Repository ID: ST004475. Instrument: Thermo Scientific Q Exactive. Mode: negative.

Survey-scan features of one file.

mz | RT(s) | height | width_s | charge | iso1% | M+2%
301.166 | 370 | 4.9e4 | 8 | - | - | -
289.129 | 370 | 4.8e4 | 178 | - | - | -
163.063 | 370 | 4.6e4 | 2 | - | - | -
196.073 | 370 | 4.5e4 | 21 | - | - | -
125.097 | 370 | 4.3e4 | 5 | - | - | -
157.012 | 370 | 4.1e4 | 6 | - | - | -
139.077 | 370 | 4.1e4 | 5 | - | - | -
141.172 | 370 | 3.6e4 | 3 | - | - | -
195.102 | 370 | 3.0e4 | 3 | - | - | -
94.972 | 371 | 8.7e4 | 33 | - | - | -
97.029 | 371 | 6.4e4 | 3 | - | - | -
78.919 | 371 | 4.7e4 | 5 | - | - | -
144.045 | 371 | 4.3e4 | 84 | - | - | -
120.035 | 371 | 3.1e5 | 12 | - | - | -
159.002 | 371 | 2.1e5 | 6 | - | - | -
215.051 | 371 | 8.8e4 | 14 | - | - | -
162.940 | 371 | 5.0e4 | 9 | - | - | -
300.010 | 371 | 3.8e4 | 9 | - | - | -
148.906 | 372 | 1.2e5 | 5 | - | - | -
141.178 | 372 | 6.8e4 | 7 | - | - | -
140.036 | 372 | 2.9e4 | 5 | - | - | -
119.976 | 372 | 1.4e5 | 15 | - | - | -
135.045 | 372 | 1.2e5 | 561 | - | - | -
140.965 | 372 | 8.8e4 | 4 | - | - | -
152.919 | 372 | 7.6e4 | 21 | - | - | -
147.963 | 372 | 6.0e4 | 5 | - | - | -
122.025 | 372 | 5.3e4 | 18 | - | - | -
110.036 | 372 | 3.7e4 | 34 | - | - | -
230.039 | 373 | 2.5e5 | 7 | - | - | -
164.042 | 373 | 2.0e5 | 19 | - | - | -
148.950 | 373 | 7.2e4 | 26 | - | - | -
434.948 | 373 | 5.1e4 | 12 | - | - | -
114.921 | 373 | 3.3e4 | 21 | - | - | -
158.939 | 374 | 2.6e5 | 20 | - | - | -
148.970 | 374 | 1.0e5 | 6 | - | - | -
168.002 | 374 | 5.6e4 | 6 | - | - | -
163.045 | 374 | 3.9e4 | 5 | - | - | -
163.040 | 374 | 3.1e4 | 56 | - | - | -
183.005 | 374 | 5.1e4 | 25 | - | - | -
145.971 | 374 | 4.3e4 | 41 | - | - | -
156.067 | 374 | 3.1e4 | 12 | - | - | -
196.025 | 374 | 3.0e4 | 16 | - | - | -
202.026 | 375 | 1.2e5 | 23 | - | - | -
123.946 | 375 | 8.5e4 | 6 | - | - | -
193.065 | 375 | 8.0e4 | 15 | - | - | -
87.020 | 375 | 5.8e4 | 35 | - | - | -
117.929 | 375 | 5.3e4 | 14 | - | - | -
151.051 | 375 | 3.4e4 | 25 | - | - | -
244.113 | 375 | 2.9e4 | 9 | - | - | -
253.086 | 375 | 1.1e5 | 10 | - | - | -
101.981 | 375 | 1.0e5 | 9 | - | - | -
103.025 | 375 | 8.6e4 | 19 | - | - | -
163.941 | 375 | 7.7e4 | 22 | - | - | -
161.936 | 375 | 6.3e4 | 14 | - | - | -
193.108 | 375 | 3.3e4 | 13 | - | - | -
87.003 | 375 | 2.9e4 | 7 | - | - | -
161.885 | 376 | 8.0e4 | 14 | - | - | -
98.949 | 376 | 3.5e4 | 11 | - | - | -
182.893 | 376 | 3.4e4 | 15 | - | - | -
159.887 | 377 | 2.2e5 | 16 | - | - | -
135.971 | 377 | 8.2e4 | 22 | - | - | -
72.009 | 377 | 8.2e4 | 25 | - | - | -
368.977 | 377 | 7.0e4 | 13 | - | - | -
131.091 | 377 | 5.0e4 | 53 | - | - | -
161.884 | 377 | 4.9e4 | 18 | - | - | -
223.128 | 377 | 4.2e4 | 3 | - | - | -
165.939 | 377 | 3.9e4 | 17 | - | - | -
195.077 | 377 | 3.4e4 | 8 | - | - | -
88.004 | 377 | 2.8e5 | 18 | - | - | -
124.984 | 377 | 1.6e5 | 8 | - | - | -
128.045 | 377 | 8.6e4 | 57 | - | - | -
352.946 | 377 | 5.2e4 | 21 | - | - | -
142.925 | 377 | 4.0e4 | 15 | - | - | -
158.072 | 377 | 3.7e4 | 36 | - | - | -
158.941 | 377 | 3.1e4 | 5 | - | - | -
123.858 | 378 | 9.3e4 | 9 | - | - | -
125.854 | 378 | 6.8e4 | 6 | - | - | -
145.005 | 378 | 6.3e4 | 10 | - | - | -
191.020 | 378 | 4.2e4 | 41 | - | - | -
338.999 | 378 | 2.9e4 | 15 | - | - | -
168.013 | 378 | 9.1e4 | 16 | - | - | -
132.930 | 378 | 4.6e4 | 23 | - | - | -
121.039 | 378 | 4.0e4 | 61 | - | - | -
182.922 | 379 | 2.1e5 | 6 | - | - | -
159.939 | 379 | 1.5e5 | 16 | - | - | -
286.974 | 379 | 9.1e4 | 28 | - | - | -
164.984 | 379 | 4.3e4 | 21 | - | - | -
125.061 | 379 | 3.9e4 | 53 | - | - | -
235.974 | 379 | 3.7e4 | 23 | - | - | -
413.053 | 379 | 2.8e4 | 14 | - | - | -
116.035 | 379 | 1.1e5 | 23 | - | - | -
130.931 | 379 | 1.0e5 | 32 | - | - | -
320.092 | 379 | 6.0e4 | 11 | - | - | -
200.023 | 379 | 3.6e4 | 9 | - | - | -
85.004 | 379 | 3.2e4 | 15 | - | - | -
121.072 | 379 | 3.1e4 | 32 | - | - | -
169.051 | 379 | 3.1e4 | 103 | - | - | -
144.992 | 379 | 2.9e4 | 9 | - | - | -
146.059 | 380 | 7.2e4 | 15 | - | - | -
141.894 | 380 | 5.0e4 | 21 | - | - | -
163.882 | 380 | 3.6e4 | 13 | - | - | -
212.093 | 380 | 3.5e4 | 12 | - | - | -
160.061 | 380 | 3.4e4 | 11 | - | - | -
158.082 | 381 | 4.4e4 | 24 | - | - | -
112.999 | 381 | 4.3e4 | 44 | - | - | -
119.077 | 381 | 4.0e4 | 29 | - | - | -
127.040 | 381 | 1.2e5 | 67 | - | - | -
291.145 | 381 | 4.4e4 | 21 | - | - | -
89.941 | 381 | 4.2e4 | 19 | - | - | -
248.973 | 381 | 3.0e4 | 29 | - | - | -
167.066 | 381 | 2.9e4 | 5 | - | - | -
177.077 | 382 | 1.2e5 | 15 | - | - | -
228.068 | 382 | 4.6e4 | 19 | - | - | -
174.992 | 382 | 2.3e5 | 24 | - | - | -
156.912 | 382 | 1.9e5 | 23 | - | - | -
231.087 | 382 | 8.3e4 | 170 | - | - | -
256.996 | 382 | 4.8e4 | 23 | - | - | -
101.072 | 382 | 3.5e4 | 18 | - | - | -
158.911 | 383 | 7.4e4 | 22 | - | - | -
130.051 | 383 | 6.5e4 | 27 | - | - | -
125.036 | 383 | 4.7e4 | 23 | - | - | -
201.983 | 383 | 4.2e4 | 13 | - | - | -
97.041 | 383 | 4.2e4 | 21 | - | - | -
126.020 | 383 | 3.6e4 | 22 | - | - | -
146.054 | 383 | 3.6e4 | 16 | - | - | -
167.044 | 384 | 9.6e4 | 16 | - | - | -
161.082 | 384 | 6.9e4 | 14 | - | - | -
331.050 | 384 | 6.0e4 | 15 | - | - | -
289.039 | 384 | 5.2e4 | 18 | - | - | -
164.035 | 384 | 4.4e4 | 23 | - | - | -
163.061 | 384 | 4.0e4 | 15 | - | - | -
103.040 | 384 | 2.8e5 | 23 | - | - | -
215.092 | 384 | 1.1e5 | 166 | - | - | -
249.047 | 384 | 1.0e5 | 16 | - | - | -
232.975 | 384 | 7.7e4 | 23 | - | - | -
167.016 | 384 | 4.0e4 | 15 | - | - | -
114.920 | 384 | 3.7e4 | 20 | - | - | -
191.056 | 384 | 3.6e4 | 5 | - | - | -
153.031 | 384 | 2.9e4 | 25 | - | - | -
184.919 | 385 | 1.5e5 | 14 | - | - | -
259.119 | 385 | 1.4e5 | 18 | - | - | -
123.946 | 385 | 1.4e5 | 13 | - | - | -
179.919 | 385 | 1.1e5 | 26 | - | - | -
125.945 | 385 | 1.0e5 | 20 | - | - | -
158.909 | 385 | 4.6e4 | 23 | - | - | -
191.092 | 385 | 4.2e4 | 12 | - | - | -
313.113 | 385 | 4.2e4 | 11 | - | - | -
391.071 | 385 | 3.8e4 | 10 | - | - | -
355.011 | 385 | 3.4e4 | 14 | - | - | -
333.156 | 385 | 3.2e4 | 14 | - | - | -
247.119 | 385 | 3.2e4 | 90 | - | - | -
160.907 | 385 | 3.1e4 | 22 | - | - | -
164.928 | 385 | 2.8e4 | 10 | - | - | -
159.066 | 385 | 2.6e5 | 16 | - | - | -
136.862 | 385 | 2.2e5 | 14 | - | - | -
139.897 | 385 | 1.9e5 | 21 | - | - | -
143.046 | 385 | 1.7e5 | 11 | - | - | -
309.068 | 385 | 1.1e5 | 18 | - | - | -
123.859 | 385 | 1.1e5 | 9 | - | - | -
125.855 | 385 | 8.2e4 | 7 | - | - | -
233.103 | 385 | 7.2e4 | 48 | - | - | -
213.150 | 385 | 6.6e4 | 51 | - | - | -
203.093 | 385 | 6.3e4 | 18 | - | - | -
269.889 | 385 | 6.0e4 | 12 | - | - | -
213.015 | 385 | 5.7e4 | 19 | - | - | -
245.103 | 385 | 5.6e4 | 173 | - | - | -
271.888 | 385 | 5.6e4 | 9 | - | - | -
204.968 | 385 | 4.0e4 | 23 | - | - | -
331.176 | 385 | 3.3e4 | 11 | - | - | -
187.953 | 385 | 3.1e4 | 22 | - | - | -
132.982 | 385 | 3.1e4 | 23 | - | - | -
157.871 | 386 | 1.4e5 | 14 | - | - | -
133.051 | 386 | 1.2e5 | 11 | - | - | -
112.923 | 386 | 8.6e4 | 22 | - | - | -
220.996 | 386 | 7.1e4 | 22 | - | - | -
143.892 | 386 | 3.5e4 | 17 | - | - | -
139.015 | 386 | 3.3e4 | 19 | - | - | -
105.046 | 386 | 3.0e4 | 7 | - | - | -
110.025 | 387 | 4.3e4 | 51 | - | - | -
118.994 | 387 | 4.1e4 | 40 | - | - | -
271.228 | 387 | 3.1e4 | 56 | - | - | -
234.976 | 387 | 2.7e5 | 30 | 1 | 9 | 41
143.915 | 387 | 2.1e5 | 18 | - | - | -
92.975 | 387 | 2.1e5 | 66 | - | - | -
236.879 | 387 | 1.7e5 | 46 | - | - | -
238.877 | 387 | 1.6e5 | 59 | - | - | -
123.947 | 387 | 1.2e5 | 7 | - | - | -
181.917 | 387 | 5.7e4 | 19 | - | - | -
216.901 | 387 | 3.1e4 | 19 | - | - | -
156.940 | 387 | 3.1e4 | 18 | - | - | -
99.926 | 388 | 2.6e5 | 18 | - | - | -
106.041 | 388 | 7.1e4 | 10 | - | - | -
172.961 | 388 | 4.3e4 | 72 | - | - | -
102.020 | 388 | 4.1e4 | 16 | - | - | -
240.876 | 388 | 3.2e4 | 44 | - | - | -
125.043 | 388 | 3.0e4 | 25 | - | - | -
157.872 | 388 | 3.0e5 | 13 | - | - | -
138.860 | 388 | 1.9e5 | 15 | - | - | -
159.869 | 388 | 1.4e5 | 9 | - | - | -
178.815 | 388 | 8.6e4 | 61 | - | - | -
